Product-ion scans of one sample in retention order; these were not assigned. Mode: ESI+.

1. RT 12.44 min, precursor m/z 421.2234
| m/z | rel. int. |
|---|---|
| 146.9819 | 6 |
| 233.0804 | 12 |
| 275.1272 | 25 |
| 287.1272 | 67 |
| 288.1309 | 6 |
| 297.1132 | 10 |
| 305.1383 | 29 |
| 317.1379 | 30 |
| 320.1955 | 2 |
| 321.1443 | 3 |
| 329.1746 | 100 |
| 330.1795 | 11 |
| 337.2018 | 2 |
| 338.2077 | 3 |
| 347.1857 | 72 |
| 348.1891 | 7 |
| 371.1858 | 28 |
| 372.1895 | 4 |
| 389.1950 | 37 |
| 390.1990 | 3 |
| 403.2113 | 15 |
| 421.2251 | 16 |

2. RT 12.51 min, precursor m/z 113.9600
| m/z | rel. int. |
|---|---|
| 55.9348 | 5 |
| 62.0242 | 5 |
| 71.0294 | 100 |
| 71.9297 | 5 |
| 72.9374 | 26 |
| 73.0763 | 2 |
| 80.0346 | 19 |
| 81.9958 | 2 |
| 90.0008 | 21 |
| 90.9478 | 12 |
| 91.0009 | 20 |
| 96.0808 | 5 |
| 99.0060 | 13 |
| 100.0060 | 7 |
| 100.0245 | 4 |

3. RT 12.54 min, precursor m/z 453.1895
| m/z | rel. int. |
|---|---|
| 59.0497 | 3 |
| 321.0755 | 2 |
| 327.1275 | 6 |
| 345.1377 | 22 |
| 346.1414 | 6 |
| 353.1020 | 12 |
| 411.1842 | 36 |
| 412.1886 | 21 |
| 429.1948 | 100 |
| 430.1979 | 58 |
| 431.1971 | 4 |
| 447.2050 | 3 |
| 453.1881 | 15 |

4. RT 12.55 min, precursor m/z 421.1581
| m/z | rel. int. |
|---|---|
| 58.0533 | 7 |
| 137.0240 | 12 |
| 146.9823 | 37 |
| 182.9512 | 8 |
| 268.1082 | 10 |
| 297.1113 | 79 |
| 307.0980 | 12 |
| 321.1424 | 20 |
| 331.0970 | 17 |
| 349.1063 | 100 |
| 350.1132 | 10 |
| 365.1015 | 15 |

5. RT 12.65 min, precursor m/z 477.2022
| m/z | rel. int. |
|---|---|
| 155.0022 | 2 |
| 176.8396 | 2 |
| 236.9924 | 52 |
| 282.1848 | 5 |
| 330.1097 | 6 |
| 368.1614 | 3 |
| 369.1681 | 11 |
| 383.1766 | 11 |
| 399.1777 | 21 |
| 400.1848 | 4 |
| 401.1822 | 3 |
| 409.1518 | 10 |
| 427.1649 | 94 |
| 428.1692 | 17 |
| 445.1748 | 100 |
| 446.1786 | 11 |
| 477.2015 | 60 |

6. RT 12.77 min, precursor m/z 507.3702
| m/z | rel. int. |
|---|---|
| 51.9824 | 5 |
| 69.0703 | 9 |
| 70.9554 | 6 |
| 128.0579 | 12 |
| 185.9209 | 6 |
| 188.0707 | 9 |
| 198.1277 | 31 |
| 237.9895 | 7 |
| 244.2220 | 6 |
| 256.1335 | 80 |
| 266.1912 | 31 |
| 270.1236 | 25 |
| 278.1907 | 9 |
| 312.1940 | 65 |
| 334.2537 | 11 |
| 338.1859 | 89 |
| 339.1869 | 7 |
| 384.1923 | 31 |
| 406.2497 | 100 |
| 407.2534 | 10 |
| 438.2383 | 25 |
| 439.2441 | 26 |

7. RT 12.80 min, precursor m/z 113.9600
| m/z | rel. int. |
|---|---|
| 55.9349 | 5 |
| 62.0243 | 3 |
| 69.0704 | 2 |
| 71.0295 | 100 |
| 71.9296 | 6 |
| 72.0810 | 5 |
| 72.9375 | 31 |
| 73.0764 | 2 |
| 79.0545 | 5 |
| 80.0346 | 21 |
| 90.0008 | 24 |
| 90.9479 | 13 |
| 91.0009 | 23 |
| 91.9995 | 7 |
| 96.0809 | 5 |
| 99.0062 | 15 |
| 100.0061 | 9 |
| 100.0243 | 2 |
| 113.9638 | 4 |

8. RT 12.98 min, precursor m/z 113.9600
| m/z | rel. int. |
|---|---|
| 55.9350 | 5 |
| 62.0243 | 4 |
| 71.0295 | 100 |
| 71.9296 | 8 |
| 72.9375 | 23 |
| 73.0764 | 2 |
| 80.0346 | 18 |
| 90.0009 | 25 |
| 90.9479 | 11 |
| 91.0008 | 27 |
| 96.0808 | 5 |
| 99.0060 | 13 |
| 100.0062 | 6 |
| 100.0246 | 3 |

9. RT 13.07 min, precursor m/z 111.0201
| m/z | rel. int. |
|---|---|
| 56.9653 | 5 |
| 60.0449 | 2 |
| 77.9990 | 2 |
| 79.0181 | 4 |
| 87.0042 | 24 |
| 88.0043 | 100 |
| 89.0020 | 22 |
| 96.0094 | 2 |
| 97.0096 | 49 |
| 98.0073 | 12 |

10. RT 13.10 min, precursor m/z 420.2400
| m/z | rel. int. |
|---|---|
| 286.1151 | 6 |
| 287.1181 | 12 |
| 288.1235 | 4 |
| 301.1052 | 4 |
| 302.1096 | 12 |
| 303.1124 | 20 |
| 304.1158 | 5 |
| 316.1295 | 16 |
| 317.1334 | 48 |
| 318.1363 | 100 |
| 319.1394 | 23 |
| 334.1310 | 7 |
| 348.1516 | 10 |
| 349.1551 | 28 |
| 350.1576 | 7 |
| 357.1605 | 3 |
| 372.1851 | 4 |
| 373.1895 | 4 |
| 388.2155 | 12 |
| 404.2101 | 29 |
| 405.2125 | 9 |
| 420.2350 | 29 |

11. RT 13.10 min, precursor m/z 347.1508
| m/z | rel. int. |
|---|---|
| 285.1120 | 19 |
| 286.1194 | 2 |
| 301.1066 | 32 |
| 302.1114 | 3 |
| 316.1306 | 100 |
| 317.1018 | 5 |
| 317.1343 | 12 |
| 332.1248 | 7 |
| 347.1493 | 27 |

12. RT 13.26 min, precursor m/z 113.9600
| m/z | rel. int. |
|---|---|
| 55.9349 | 5 |
| 62.0243 | 4 |
| 71.0294 | 100 |
| 71.9296 | 6 |
| 72.9374 | 27 |
| 80.0346 | 24 |
| 90.0007 | 24 |
| 90.9477 | 12 |
| 91.0009 | 22 |
| 96.0808 | 5 |
| 99.0062 | 13 |
| 100.0059 | 7 |
| 100.0242 | 5 |
| 113.9640 | 4 |

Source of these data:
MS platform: Q-Exactive plus
Study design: Standard mixtures (NIH and NIST sets) were measured at several concentrations with different Q-Exactive LC-MS settings to develop the MassFuser tool. Blanks and a QC mix are included.
Run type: standard
Dose: concentration level 1
Method: MS1 resolution 17K, TOP8
Material: NIH standard mixture
Data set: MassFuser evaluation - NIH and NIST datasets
